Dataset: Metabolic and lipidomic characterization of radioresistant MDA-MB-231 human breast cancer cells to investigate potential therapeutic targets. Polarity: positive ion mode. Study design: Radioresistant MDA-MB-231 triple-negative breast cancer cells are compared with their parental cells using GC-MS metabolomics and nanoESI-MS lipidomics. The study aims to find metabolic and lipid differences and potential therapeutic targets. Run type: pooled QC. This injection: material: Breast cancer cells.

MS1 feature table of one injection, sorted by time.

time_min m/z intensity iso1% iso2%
1.13 532.2 3.5e4 - -
1.13 747.5 2.1e4 - -
1.13 813.6 1.9e4 - -
1.14 593.2 2.9e4 - -
1.14 733.4 2.3e4 - -
1.14 504.8 1.8e4 - -
1.14 638.8 1.8e4 - -
1.14 833.2 3.2e4 - -
1.14 768.4 2.6e4 - -
1.14 531.8 2.1e4 - -
1.14 830.4 2.1e4 78 -
1.14 835.7 1.9e4 - -
1.14 685.1 1.8e4 - -
1.14 1027.5 1.8e4 - -
1.14 1014.9 1.7e4 - -
1.14 758.0 2.3e4 - -
1.14 522.6 2.3e4 - -
1.14 721.7 2.3e4 - -
1.14 623.1 2.0e4 - -
1.14 825.6 1.9e4 - -
1.14 600.3 1.8e4 - -
1.14 576.2 1.8e4 - -
1.14 1041.4 1.8e4 - -
1.14 579.1 3.7e4 49 -
1.14 592.9 3.3e4 - -
1.14 522.1 1.9e4 - -
1.14 1039.6 1.8e4 - -
1.14 719.9 1.8e4 - -
1.14 594.2 3.2e4 - -
1.14 895.4 2.7e4 89 -
1.14 774.7 2.6e4 - -
1.14 822.3 2.2e4 - -
1.14 523.4 1.8e4 - -
1.14 835.0 1.7e4 - -
1.15 818.0 3.3e4 - -
1.15 797.6 2.4e4 - -
1.15 576.6 2.4e4 - -
1.15 794.5 2.2e4 - -
1.15 687.0 2.1e4 - -
1.15 762.7 3.1e4 - -
1.15 789.9 3.0e4 - -
1.15 1009.0 2.9e4 - -
1.15 1035.9 2.8e4 - -
1.15 1098.8 1.9e4 - -
1.15 598.5 1.9e4 - -
1.15 812.9 1.7e4 - -
1.15 684.2 2.5e4 - -
1.15 590.8 2.0e4 - -
1.15 591.0 1.9e4 - -
1.15 1015.2 1.7e4 - -
1.15 596.3 2.1e4 - -
1.15 623.0 1.9e4 - -
1.15 783.5 1.9e4 - -
1.15 480.8 1.9e4 - -
1.15 703.5 1.8e4 - -
1.15 822.8 2.3e4 - -
1.15 706.5 2.3e4 - -
1.15 768.5 2.2e4 76 -
1.15 826.4 2.1e4 - -
1.15 600.5 1.8e4 - -
1.16 610.8 3.6e4 - -
1.16 895.7 3.2e4 68 -
1.16 1036.2 2.7e4 - -
1.16 1169.5 2.0e4 78 -
1.16 721.4 3.0e4 - -
1.16 564.2 2.5e4 - -
1.16 612.9 2.3e4 - -
1.16 895.2 2.0e4 - -
1.16 610.3 3.4e4 - -
1.16 808.6 3.2e4 - -
1.16 895.7 2.9e4 76 -
1.16 746.6 2.8e4 - -
1.16 808.4 2.4e4 - -
1.16 784.3 2.3e4 - -
1.16 774.0 2.0e4 - -
1.16 806.3 1.9e4 - -
1.16 819.7 3.6e4 - -
1.16 791.3 2.2e4 - -
1.16 795.3 1.9e4 - -
1.16 590.6 1.8e4 - -
1.16 504.5 2.2e4 - -
1.16 686.1 2.1e4 - -
1.16 792.3 2.1e4 - -
1.16 680.1 1.9e4 - -
1.17 775.3 2.8e4 - -
1.17 612.1 2.7e4 - -
1.17 834.1 2.6e4 - -
1.17 896.9 2.5e4 - -
1.17 799.7 2.3e4 - -
1.17 563.7 2.2e4 - -
1.17 828.4 1.8e4 - -
1.17 676.2 1.7e4 - -
1.17 611.8 3.0e4 - -
1.17 684.1 2.8e4 - -
1.17 627.0 2.6e4 - -
1.17 811.4 2.1e4 - -
1.17 630.7 2.0e4 - -
1.17 821.5 1.9e4 - -
1.17 985.2 2.2e4 79 -
1.17 640.8 1.9e4 - -
1.17 986.8 1.7e4 - -
1.17 817.1 3.1e4 - -
1.17 614.9 2.7e4 59 -
1.17 1168.4 2.2e4 - -
1.17 1071.7 1.9e4 71 -
1.17 592.3 1.8e4 - -
1.17 1042.1 1.8e4 - -
1.17 820.5 2.8e4 - -
1.18 592.7 3.5e4 - -
1.18 823.3 2.4e4 - -
1.18 814.3 2.1e4 - -
1.18 630.8 2.0e4 - -
1.18 579.9 2.4e4 - -
1.18 612.9 2.4e4 - -
1.18 612.5 2.3e4 - -
1.18 790.5 2.1e4 - -
1.18 805.6 2.0e4 - -
1.18 641.8 1.8e4 - -
1.18 944.2 1.8e4 77 -
1.18 1043.0 1.7e4 - -
1.18 810.6 2.5e4 - -
1.18 896.1 2.3e4 - -
1.18 774.4 2.2e4 - -
1.18 629.0 2.0e4 - -
1.18 707.6 1.8e4 61 -
1.18 806.1 1.7e4 - -
1.18 734.5 3.4e4 48 -
1.18 1013.7 3.3e4 - -
1.18 824.7 2.3e4 - -
1.18 985.3 2.2e4 - -
1.18 614.2 2.1e4 - -
1.18 752.5 2.0e4 - -
1.18 706.8 1.9e4 - -
1.18 626.0 1.8e4 - -
1.18 770.5 1.8e4 - -
1.18 592.9 3.2e4 - -
1.18 522.7 2.3e4 - -
1.18 814.6 2.2e4 - -
1.18 624.8 2.2e4 - -
1.18 816.1 1.9e4 - -
1.19 986.3 2.5e4 - -
1.19 608.2 2.4e4 - -
1.19 719.4 1.9e4 - -
1.19 631.0 1.9e4 - -
1.19 785.2 3.7e4 - -
1.19 706.6 2.1e4 - -
1.19 632.8 2.0e4 - -
1.19 810.0 1.7e4 - -
1.19 785.7 3.3e4 - -
1.19 762.8 2.0e4 66 -
1.19 1034.2 1.9e4 - -
1.19 1033.4 1.8e4 - -
1.19 778.5 1.7e4 - -
1.19 746.5 3.4e4 67 -
1.19 804.8 2.9e4 - -
1.19 508.6 2.6e4 - -
1.19 616.9 1.9e4 - -
1.19 670.6 1.8e4 - -
1.19 625.6 1.7e4 - -
1.20 608.9 3.6e4 - -
1.20 812.7 2.9e4 - -
1.20 595.8 2.7e4 - -
1.20 824.3 2.1e4 - -
1.20 797.1 2.1e4 - -
1.20 826.2 1.9e4 - -
1.20 1037.4 1.8e4 - -
1.20 822.6 2.6e4 - -
1.20 598.5 2.3e4 48 -
1.20 744.7 2.1e4 - -
1.20 565.1 1.9e4 - -
1.20 840.7 1.8e4 - -
1.20 734.5 3.5e4 - -
1.20 796.0 2.6e4 - -
1.20 626.8 2.4e4 - -
1.20 733.7 2.0e4 - -
1.20 1168.3 1.8e4 - -
1.20 614.9 3.1e4 - -
1.20 733.6 2.6e4 - -
1.20 703.6 2.6e4 - -
1.20 835.1 2.3e4 - -
1.20 746.2 2.2e4 - -
1.20 591.6 1.8e4 - -
1.20 813.9 1.8e4 - -
1.20 537.2 1.7e4 - -
1.21 578.0 2.9e4 - -
1.21 625.1 2.6e4 - -
1.21 798.8 2.4e4 - -
1.21 575.6 2.0e4 - -
1.21 825.1 3.2e4 55 -
1.21 744.5 2.2e4 - -
1.21 1008.6 1.9e4 - -
1.21 594.4 3.1e4 - -
1.21 762.4 3.1e4 - -
1.21 734.6 2.8e4 - -
1.21 641.1 2.6e4 - -
1.21 777.4 2.1e4 - -
1.21 796.3 1.8e4 - -
1.21 537.3 1.8e4 - -
1.21 1169.2 1.7e4 - -
1.21 532.1 3.2e4 - -
1.21 746.7 3.0e4 - -
1.21 578.2 2.9e4 - -
1.21 721.4 2.8e4 - -
1.21 772.7 2.0e4 - -
1.21 1033.9 1.8e4 - -
1.21 823.3 2.4e4 - -
1.21 685.0 2.2e4 - -
1.21 684.0 2.1e4 - -
1.21 811.8 2.1e4 - -
1.21 1008.9 2.0e4 - -
1.21 600.7 2.0e4 - -
1.21 829.3 1.8e4 51 -
1.21 745.5 1.8e4 - -
1.21 593.6 1.8e4 - -
1.21 836.4 1.8e4 - -
1.22 598.7 2.3e4 - -
1.22 805.7 1.9e4 - -
1.22 766.5 1.7e4 - -
1.22 812.8 1.7e4 - -
1.22 808.5 2.3e4 - -
1.22 687.9 1.8e4 - -
1.22 1039.4 1.8e4 - -
1.22 895.6 2.8e4 - -
1.22 562.5 2.0e4 - -
1.22 600.0 1.9e4 - -
1.22 598.9 1.9e4 - -
1.22 750.4 1.8e4 - -
1.22 680.0 1.8e4 - -
1.22 837.9 1.7e4 - -
1.22 790.2 3.1e4 45 -
1.22 1035.5 2.1e4 - -
1.23 832.9 2.7e4 - -
1.23 532.1 2.6e4 - -
1.23 775.2 2.4e4 - -
1.23 576.1 2.3e4 - -
1.23 590.9 2.2e4 - -
1.23 623.1 2.0e4 - -
1.23 579.2 2.8e4 - -
1.23 720.8 2.7e4 - -
1.23 815.1 2.6e4 - -
1.23 624.7 2.6e4 - -
1.23 733.3 2.2e4 - -
1.23 836.6 1.7e4 - -
1.23 1036.2 2.6e4 - -
1.23 795.9 2.3e4 - -
1.23 580.0 2.3e4 - -
1.23 625.9 1.8e4 - -
1.23 760.1 3.3e4 - -
1.23 818.2 3.2e4 - -
1.23 817.6 2.5e4 - -
1.23 607.0 2.2e4 - -
1.23 773.3 2.2e4 - -
1.23 533.2 2.0e4 - -
1.23 480.6 1.9e4 - -
1.23 1087.2 1.9e4 - -
1.23 730.5 1.8e4 - -
1.23 825.0 1.8e4 - -
1.23 565.0 1.7e4 - -
1.23 895.2 2.5e4 - -
1.23 796.1 2.3e4 - -
1.23 792.5 2.1e4 70 -
1.23 960.2 2.0e4 - -
1.24 613.2 2.8e4 - -
1.24 794.5 2.4e4 - -
1.24 799.6 2.3e4 - -
1.24 704.5 2.3e4 - -
1.24 796.4 2.1e4 - -
1.24 897.0 2.0e4 - -
1.24 616.2 1.9e4 - -
1.24 799.8 3.0e4 - -
1.24 823.1 2.6e4 - -
1.24 812.7 2.2e4 60 -
1.24 566.8 2.0e4 - -
1.24 748.4 1.9e4 - -
1.24 585.0 1.8e4 - -
1.24 1169.4 2.0e4 64 -
1.24 896.5 2.0e4 - -
1.24 1070.1 1.7e4 - -
1.24 789.6 3.0e4 81 -
1.24 824.9 2.4e4 - -
1.24 1042.7 1.8e4 72 -
1.24 609.7 3.0e4 - -
1.24 608.3 3.0e4 - -
1.24 832.1 2.5e4 - -
1.24 775.5 2.1e4 - -
1.24 626.0 2.0e4 - -
1.24 744.6 1.9e4 - -
1.24 719.5 1.8e4 - -
1.25 799.0 2.5e4 - -
1.25 759.7 2.4e4 - -
1.25 834.5 2.1e4 - -
1.25 1037.5 1.9e4 100 -
1.25 577.6 1.9e4 - -
1.25 1043.4 1.8e4 - -
1.25 565.1 1.7e4 - -
1.25 562.7 2.4e4 - -
1.25 1058.4 2.2e4 - -
1.25 600.6 2.1e4 - -
1.25 824.5 2.0e4 - -
1.25 1059.8 1.8e4 - -
1.25 685.1 2.2e4 - -
1.25 896.3 2.2e4 - -
1.25 615.3 2.1e4 - -
1.25 1170.3 2.1e4 - -
1.25 623.4 1.9e4 - -
1.25 640.8 1.9e4 - -
1.25 836.3 1.9e4 - -
1.25 615.9 1.8e4 - -
1.25 600.8 1.8e4 - -
1.25 828.6 1.8e4 - -
1.25 627.2 2.6e4 - -
1.25 615.0 2.5e4 - -
1.25 810.1 2.4e4 - -
1.25 1034.5 2.1e4 - -
1.25 629.0 1.8e4 - -
1.25 780.6 1.8e4 - -
1.26 718.6 2.8e4 - -
1.26 642.6 2.1e4 - -
1.26 784.1 2.2e4 - -
1.26 629.1 1.9e4 - -
1.26 616.6 2.2e4 - -
1.26 523.0 2.1e4 - -
1.26 1032.4 2.0e4 - -
1.26 814.5 1.9e4 - -
1.26 616.7 1.9e4 - -
1.26 607.0 1.7e4 - -
1.26 1060.2 1.7e4 - -
1.26 817.2 3.6e4 - -
1.26 823.1 2.2e4 - -
1.26 988.5 2.2e4 - -
1.26 797.5 2.1e4 69 -
1.26 614.6 2.0e4 - -
1.26 703.4 3.0e4 - -
1.26 564.2 2.7e4 - -
1.27 626.3 2.3e4 - -
1.27 822.7 2.3e4 - -
1.27 625.4 2.1e4 - -
1.27 811.4 2.1e4 - -
1.27 703.1 1.9e4 - -
1.27 1039.4 1.9e4 - -
1.27 686.3 1.8e4 - -
1.27 1054.6 1.7e4 - -
1.27 578.0 3.1e4 - -
1.27 985.5 2.8e4 - -
1.27 612.2 2.4e4 - -
1.27 746.5 3.3e4 - -
1.27 805.0 3.2e4 - -
1.27 642.2 2.0e4 63 -
1.27 633.1 2.0e4 - -
1.27 721.4 2.9e4 - -
1.27 799.8 2.7e4 - -
1.27 805.5 2.3e4 - -
1.27 776.5 2.2e4 - -
1.27 608.1 2.1e4 - -
1.27 766.4 1.8e4 - -
1.27 1034.0 1.8e4 - -
1.28 627.4 2.3e4 - -
1.28 748.5 2.1e4 - -
1.28 626.9 2.5e4 - -
1.28 563.9 2.4e4 - -
1.28 777.0 2.1e4 46 -
1.28 624.4 2.0e4 - -
1.28 986.3 1.9e4 - -
1.28 591.3 1.8e4 - -
1.28 1038.9 1.7e4 - -
1.28 808.5 2.8e4 - -
1.28 806.2 2.2e4 - -
1.28 810.6 2.2e4 - -
1.28 1042.1 1.8e4 - -
1.28 601.1 1.8e4 - -
1.28 640.0 1.8e4 - -
1.28 895.9 3.0e4 - -
1.28 768.4 2.9e4 56 -
1.28 508.6 2.9e4 - -
1.28 676.0 2.4e4 - -
1.28 630.8 2.2e4 - -
1.28 721.1 1.9e4 - -
1.28 744.5 1.7e4 - -
1.28 718.4 2.4e4 - -
1.28 825.3 2.2e4 - -
1.29 607.0 2.4e4 - -
1.29 774.7 2.4e4 - -
1.29 617.0 2.1e4 - -
1.29 798.4 1.9e4 - -
1.29 834.1 2.3e4 - -
1.29 783.6 2.2e4 - -
1.29 832.1 2.2e4 - -
1.29 684.1 2.2e4 - -
1.29 504.6 2.1e4 - -
1.29 794.4 1.9e4 - -
1.29 894.8 1.8e4 - -
1.29 983.3 1.7e4 - -
1.29 815.2 2.7e4 - -
1.29 823.8 2.3e4 - -
1.29 843.1 1.9e4 - -
1.29 719.2 1.8e4 - -
1.29 817.0 2.9e4 - -
1.29 579.6 2.5e4 58 -
1.29 599.0 2.5e4 - -
1.29 763.3 2.2e4 - -
